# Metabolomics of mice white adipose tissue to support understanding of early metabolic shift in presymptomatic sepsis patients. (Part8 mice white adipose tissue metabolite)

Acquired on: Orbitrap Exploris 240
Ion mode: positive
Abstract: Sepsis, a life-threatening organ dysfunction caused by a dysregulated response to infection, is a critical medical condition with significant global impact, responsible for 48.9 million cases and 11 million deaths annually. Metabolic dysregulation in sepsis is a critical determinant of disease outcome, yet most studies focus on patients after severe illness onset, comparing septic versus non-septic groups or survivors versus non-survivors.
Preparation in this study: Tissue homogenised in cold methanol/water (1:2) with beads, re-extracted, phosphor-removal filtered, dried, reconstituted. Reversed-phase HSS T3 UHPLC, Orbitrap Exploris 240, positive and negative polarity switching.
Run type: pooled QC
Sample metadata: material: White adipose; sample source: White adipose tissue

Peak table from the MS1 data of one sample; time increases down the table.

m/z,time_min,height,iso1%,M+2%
319.284,10.14,7.0e4,-,-
115.039,10.15,1.5e5,-,-
199.133,10.15,6.9e4,-,-
250.214,10.17,1.8e5,-,-
469.361,10.17,9.4e4,-,-
246.862,10.17,8.1e4,-,-
691.350,10.17,7.5e4,-,-
321.240,10.19,1.2e5,-,-
163.112,10.19,6.9e4,-,-
299.258,10.20,8.1e5,20,-
313.274,10.20,5.4e5,22,-
624.236,10.20,8.3e4,-,-
479.371,10.20,7.1e4,-,-
133.960,10.21,7.0e4,-,-
508.341,10.22,9.4e4,-,-
268.227,10.22,7.4e4,-,-
387.322,10.23,1.3e5,-,-
542.426,10.23,9.9e4,-,-
315.253,10.25,8.7e4,-,-
193.159,10.25,8.0e4,-,-
253.143,10.25,7.3e4,-,-
283.225,10.26,8.5e4,-,-
498.399,10.26,8.5e4,-,-
323.916,10.26,8.0e4,-,-
261.242,10.27,5.8e5,18,-
320.316,10.27,2.7e5,-,-
303.289,10.27,1.7e5,-,-
454.374,10.27,1.0e5,-,-
527.905,10.27,1.0e5,-,-
318.264,10.27,8.2e4,-,-
517.778,10.27,7.3e4,-,-
568.341,10.28,1.5e5,-,-
383.246,10.28,1.0e5,-,-
410.348,10.28,1.0e5,-,-
183.138,10.28,9.3e4,-,-
469.296,10.28,9.3e4,-,-
400.274,10.28,8.2e4,-,-
174.962,10.28,8.2e4,-,-
213.160,10.28,8.0e4,-,-
361.222,10.28,7.4e4,-,-
129.048,10.28,7.1e4,-,-
363.172,10.29,7.9e5,23,-
385.154,10.29,4.0e5,25,-
311.295,10.29,1.5e5,-,-
89.085,10.29,9.8e4,-,-
109.065,10.29,7.8e4,-,-
190.988,10.29,7.7e4,-,-
135.080,10.29,7.6e4,-,-
532.711,10.29,7.5e4,-,-
283.263,10.30,4.2e5,-,-
527.403,10.30,1.8e5,-,-
305.269,10.30,1.7e5,-,-
326.269,10.30,1.6e5,-,-
281.210,10.30,1.1e5,-,-
343.296,10.30,8.4e4,-,-
327.078,10.30,8.2e4,-,-
401.128,10.30,8.0e4,-,-
313.310,10.30,7.7e4,-,-
154.123,10.30,7.7e4,-,-
325.235,10.31,1.2e5,-,-
265.253,10.31,8.7e4,-,-
446.802,10.31,8.6e4,-,-
89.964,10.31,7.1e4,-,-
278.247,10.32,8.9e4,-,-
399.271,10.32,7.4e4,-,-
345.257,10.33,1.0e5,-,-
296.899,10.33,7.8e4,-,-
544.340,10.34,3.5e5,32,-
370.295,10.34,1.9e5,-,-
590.426,10.34,7.0e4,-,-
491.309,10.35,9.5e4,-,-
701.409,10.37,1.1e5,-,-
163.075,10.37,9.5e4,-,-
99.080,10.37,9.5e4,-,-
512.795,10.37,8.8e4,-,-
111.080,10.37,8.3e4,-,-
394.352,10.37,7.4e4,-,-
177.956,10.37,7.0e4,-,-
193.143,10.37,7.0e4,-,-
414.322,10.38,1.1e5,-,-
397.272,10.38,8.2e4,-,-
428.373,10.39,6.5e5,27,-
565.855,10.39,8.6e4,-,-
546.401,10.39,8.5e4,-,-
485.356,10.39,8.1e4,-,-
103.075,10.39,7.0e4,-,-
318.264,10.40,7.8e4,-,-
520.340,10.41,5.6e5,24,-
463.342,10.42,1.1e5,-,-
321.240,10.42,8.4e4,-,-
458.348,10.43,8.6e4,-,-
246.178,10.43,8.0e4,-,-
185.154,10.43,7.4e4,-,-
86.060,10.44,9.8e4,-,-
532.710,10.44,8.5e4,-,-
653.407,10.44,7.4e4,-,-
284.267,10.44,7.4e4,-,-
331.889,10.44,6.9e4,-,-
804.489,10.45,1.2e5,-,-
355.070,10.45,9.5e4,-,-
489.314,10.45,8.0e4,-,-
237.221,10.45,7.7e4,-,-
487.210,10.46,2.7e5,-,-
398.363,10.46,8.8e4,-,-
136.990,10.46,7.7e4,-,-
371.101,10.47,7.7e5,35,19
364.342,10.47,6.4e5,24,-
471.236,10.47,6.0e5,23,-
444.299,10.47,3.7e5,23,-
449.254,10.47,3.4e5,-,-
347.316,10.47,2.3e5,-,-
403.127,10.47,1.7e5,-,-
776.573,10.49,7.8e4,-,-
467.875,10.50,8.8e4,-,-
491.309,10.50,7.2e4,-,-
228.232,10.52,4.2e5,15,-
732.547,10.52,1.6e5,-,-
115.039,10.52,1.3e5,-,-
557.348,10.52,1.0e5,-,-
253.143,10.52,7.3e4,-,-
154.123,10.52,7.1e4,-,-
314.269,10.53,1.8e5,-,-
505.390,10.53,1.3e5,-,-
631.392,10.53,1.1e5,-,-
579.362,10.53,8.8e4,-,-
278.247,10.53,7.2e4,-,-
688.521,10.54,2.6e5,42,-
206.988,10.54,7.4e4,-,-
87.084,10.55,2.4e5,-,-
415.211,10.55,7.8e4,-,-
177.956,10.55,7.5e4,-,-
481.817,10.55,7.0e4,-,-
645.499,10.56,1.3e5,-,-
98.079,10.56,8.7e4,-,-
564.359,10.56,7.7e4,-,-
760.463,10.56,7.5e4,-,-
88.022,10.57,8.2e4,-,-
463.342,10.57,7.7e4,-,-
571.429,10.57,7.6e4,-,-
716.437,10.58,1.1e5,-,-
119.086,10.58,8.9e4,-,-
337.272,10.58,7.8e4,-,-
279.232,10.60,1.4e5,-,-
114.066,10.60,8.5e4,-,-
615.455,10.60,8.0e4,-,-
197.117,10.60,7.5e4,-,-
394.316,10.60,7.5e4,-,-
408.368,10.61,7.7e5,24,-
556.442,10.61,5.5e5,30,-
379.238,10.61,4.7e5,27,-
515.262,10.61,4.1e5,23,-
493.281,10.61,3.7e5,31,-
250.086,10.61,3.2e5,-,-
241.216,10.61,2.1e5,-,-
362.211,10.61,1.9e5,-,-
391.342,10.61,1.5e5,-,-
384.193,10.61,1.4e5,-,-
531.236,10.61,1.3e5,-,-
135.080,10.61,1.0e5,-,-
413.324,10.61,9.8e4,-,-
528.768,10.61,7.9e4,-,-
546.355,10.62,1.3e5,-,-
572.454,10.62,1.1e5,-,-
193.122,10.62,8.3e4,-,-
213.185,10.62,8.2e4,-,-
285.279,10.62,6.9e4,-,-
142.123,10.63,9.5e4,-,-
441.330,10.63,9.4e4,-,-
535.336,10.63,8.1e4,-,-
457.400,10.63,7.8e4,-,-
254.248,10.63,7.7e4,-,-
97.101,10.63,7.3e4,-,-
587.868,10.63,7.0e4,-,-
249.206,10.63,7.0e4,-,-
320.279,10.64,1.0e5,-,-
67.054,10.64,7.7e4,-,-
517.778,10.64,7.0e4,-,-
246.178,10.64,6.9e4,-,-
172.133,10.65,8.1e5,11,-
285.242,10.65,7.7e5,21,-
194.115,10.65,6.1e5,-,-
188.128,10.65,2.5e5,-,-
341.209,10.65,1.9e5,-,-
352.246,10.65,1.1e5,-,-
771.476,10.65,1.0e5,83,-
211.206,10.65,7.7e4,-,-
135.102,10.65,7.6e4,-,-
210.110,10.65,7.0e4,-,-
154.123,10.65,6.9e4,-,-
469.393,10.66,1.3e5,-,-
206.089,10.66,9.1e4,-,-
749.464,10.68,1.5e5,92,-
187.133,10.68,8.9e4,-,-
111.080,10.68,8.7e4,-,-
131.070,10.68,8.3e4,-,-
776.574,10.69,8.9e4,-,-
733.550,10.69,7.8e4,-,-
257.248,10.69,7.8e4,-,-
624.236,10.69,6.9e4,-,-
727.450,10.71,1.7e5,100,-
261.221,10.72,1.9e5,-,-
193.159,10.72,6.9e4,-,-
401.337,10.73,2.0e5,-,-
559.288,10.73,1.7e5,-,-
689.524,10.73,9.0e4,-,-
705.437,10.74,3.1e5,85,-
457.350,10.74,1.5e5,-,-
684.297,10.74,1.2e5,-,-
287.149,10.74,8.5e4,-,-
213.160,10.74,8.5e4,-,-
684.203,10.74,7.2e4,-,-
609.881,10.74,7.0e4,-,-
125.032,10.75,7.1e4,-,-
557.348,10.76,8.4e4,-,-
683.424,10.77,3.6e5,84,-
644.494,10.77,3.5e5,34,-
354.270,10.77,1.2e5,-,-
300.290,10.77,8.1e4,-,-
253.946,10.77,7.8e4,-,-
483.377,10.78,1.3e5,48,-
350.947,10.78,9.7e4,-,-
565.855,10.78,8.1e4,-,-
469.296,10.78,7.8e4,-,-
492.364,10.78,7.1e4,-,-
661.411,10.79,5.1e5,89,-
600.468,10.79,4.5e5,38,-
84.044,10.79,8.0e4,-,-
551.395,10.80,1.0e5,-,-
323.916,10.80,7.6e4,-,-
244.227,10.80,6.9e4,-,-
529.382,10.81,1.3e5,-,-
639.398,10.83,6.3e5,79,-
190.988,10.83,7.0e4,-,-
512.416,10.84,6.0e5,29,-
716.515,10.84,8.7e4,-,-
557.348,10.84,8.0e4,-,-
528.768,10.84,7.3e4,-,-
579.361,10.84,7.3e4,-,-
576.378,10.85,4.2e5,32,-
507.369,10.85,1.7e5,61,-
246.862,10.85,9.5e4,-,-
535.335,10.85,9.4e4,-,-
184.133,10.85,7.7e4,-,-
230.183,10.85,7.5e4,-,-
617.385,10.86,7.6e5,71,-
468.389,10.86,4.5e5,-,-
368.425,10.86,3.3e5,31,-
193.143,10.86,7.1e4,-,-
336.326,10.87,2.9e5,30,-
281.247,10.87,1.5e5,-,-
319.284,10.87,9.8e4,-,-
424.363,10.88,3.7e5,-,-
485.356,10.88,2.2e5,50,-
380.337,10.88,1.5e5,-,-
358.308,10.88,1.0e5,-,-
503.887,10.88,9.9e4,-,-
587.868,10.88,8.5e4,-,-
267.231,10.88,8.2e4,-,-
315.134,10.88,7.5e4,-,-
143.070,10.88,7.0e4,-,-
313.310,10.88,7.0e4,-,-
602.429,10.89,1.0e5,-,-
363.310,10.89,7.8e4,-,-
463.342,10.90,2.7e5,57,-
153.127,10.90,8.4e4,-,-
631.392,10.90,7.9e4,-,-
253.180,10.90,7.6e4,-,-
115.039,10.91,1.4e5,-,-
148.097,10.91,7.2e4,-,-
441.330,10.92,2.8e5,54,-
291.232,10.92,9.2e4,-,-
864.626,10.92,8.7e4,-,-
658.510,10.92,8.4e4,-,-
653.407,10.92,8.4e4,-,-
702.536,10.92,7.9e4,-,-
135.102,10.92,7.2e4,-,-
103.050,10.92,7.1e4,-,-
419.818,10.94,1.3e5,-,-
580.416,10.94,1.0e5,-,-
558.403,10.94,9.4e4,-,-
174.962,10.94,7.7e4,-,-
661.311,10.95,2.8e5,-,-
628.463,10.95,1.8e5,40,-
472.781,10.95,9.2e4,-,-
507.793,10.95,7.9e4,-,-
540.447,10.96,4.9e5,30,-
620.404,10.96,3.1e5,-,-
820.600,10.96,1.6e5,-,-
237.185,10.96,7.1e4,-,-
399.359,10.97,4.9e5,27,-
397.304,10.97,1.3e5,-,-
427.378,10.97,1.1e5,-,-
514.376,10.97,1.1e5,-,-
421.341,10.97,9.5e4,-,-
479.371,10.97,7.2e4,-,-
776.573,10.98,2.9e5,42,-
584.437,10.98,2.0e5,-,-
700.263,10.98,1.3e5,-,-
536.390,10.98,1.1e5,-,-
136.990,10.98,8.1e4,-,-
804.491,10.98,7.8e4,-,-
532.710,10.98,6.9e4,-,-
529.332,10.99,7.8e5,71,-
468.289,10.99,1.3e5,-,-
683.293,11.00,6.7e5,-,-
732.547,11.00,5.2e5,34,-
469.295,11.00,1.0e5,-,-
365.303,11.00,8.2e4,-,-
213.160,11.00,8.0e4,-,-
649.304,11.00,7.4e4,-,-
495.224,11.00,7.2e4,-,-
215.126,11.00,7.0e4,-,-
446.802,11.01,7.6e4,-,-
183.174,11.01,7.1e4,-,-
75.811,11.01,7.1e4,-,-
535.335,11.02,8.3e4,-,-
103.050,11.02,7.0e4,-,-
688.521,11.03,6.6e5,39,-
255.232,11.03,4.5e5,18,-
492.364,11.03,1.2e5,-,-
242.248,11.03,1.1e5,-,-
85.101,11.03,9.5e4,-,-
253.214,11.05,7.1e5,19,-
507.319,11.05,5.8e5,68,-
584.472,11.05,2.5e5,30,-
237.221,11.05,1.7e5,-,-
664.428,11.05,1.7e5,-,-
231.232,11.05,8.6e4,-,-
422.311,11.05,8.4e4,-,-
477.301,11.05,7.6e4,-,-
168.102,11.05,7.2e4,-,-
952.578,11.06,2.2e5,71,-
496.385,11.06,1.6e5,-,-
485.306,11.07,4.0e5,23,-
470.351,11.07,1.0e5,-,-
716.516,11.07,1.0e5,-,-
624.237,11.07,8.4e4,-,-
197.117,11.07,7.1e4,-,-
70.073,11.07,7.1e4,-,-
544.339,11.08,1.6e5,-,-
109.065,11.08,8.9e4,-,-
253.143,11.08,8.1e4,-,-
672.411,11.08,6.9e4,-,-
908.552,11.09,3.5e5,57,-
115.039,11.09,1.5e5,-,-
167.034,11.09,9.6e4,-,-
528.767,11.09,9.1e4,-,-
285.298,11.09,9.1e4,-,-
163.075,11.09,7.5e4,-,-
71.086,11.10,2.9e5,-,-
429.240,11.10,1.8e5,-,-
452.358,11.10,9.8e4,-,-
708.457,11.11,1.5e5,-,-
672.489,11.11,1.4e5,-,-
463.293,11.11,1.4e5,56,-
628.500,11.11,1.3e5,-,-
496.340,11.11,1.3e5,-,-
679.341,11.12,1.0e5,-,-
286.274,11.12,9.5e4,-,-
517.778,11.12,8.5e4,-,-
461.363,11.12,8.0e4,-,-
358.368,11.13,2.0e5,-,-
312.363,11.13,1.9e5,-,-
422.327,11.13,1.2e5,-,-
150.027,11.13,1.0e5,-,-
631.392,11.13,6.9e4,-,-
402.358,11.13,6.8e4,-,-
392.288,11.14,8.6e5,13,-
414.270,11.14,2.6e5,-,-
790.589,11.14,8.2e4,-,-
427.378,11.14,7.3e4,-,-
864.526,11.16,4.9e5,44,17
352.321,11.16,1.0e5,-,-
331.889,11.16,7.5e4,-,-
154.123,11.16,7.2e4,-,-
243.195,11.16,7.0e4,-,-
143.070,11.17,7.8e4,-,-
361.222,11.17,7.4e4,-,-
184.133,11.17,7.1e4,-,-
678.338,11.18,4.6e5,-,-
746.563,11.18,1.0e5,-,-
136.990,11.18,7.8e4,-,-
139.075,11.18,7.6e4,-,-
820.499,11.19,4.5e5,51,-
297.240,11.19,2.0e5,-,-
174.962,11.19,7.7e4,-,-
292.285,11.20,3.5e5,-,-
675.262,11.20,1.3e5,-,-
513.321,11.20,1.1e5,-,-
131.070,11.20,7.5e4,-,-
637.305,11.21,2.7e5,33,-
512.316,11.21,1.5e5,-,-
659.287,11.22,2.9e5,-,-
407.337,11.22,1.2e5,-,-
579.361,11.22,9.7e4,-,-
452.358,11.22,9.2e4,-,-
491.309,11.22,8.9e4,-,-
363.311,11.23,6.0e5,24,-
776.473,11.23,4.1e5,60,-
87.084,11.23,2.1e5,-,-
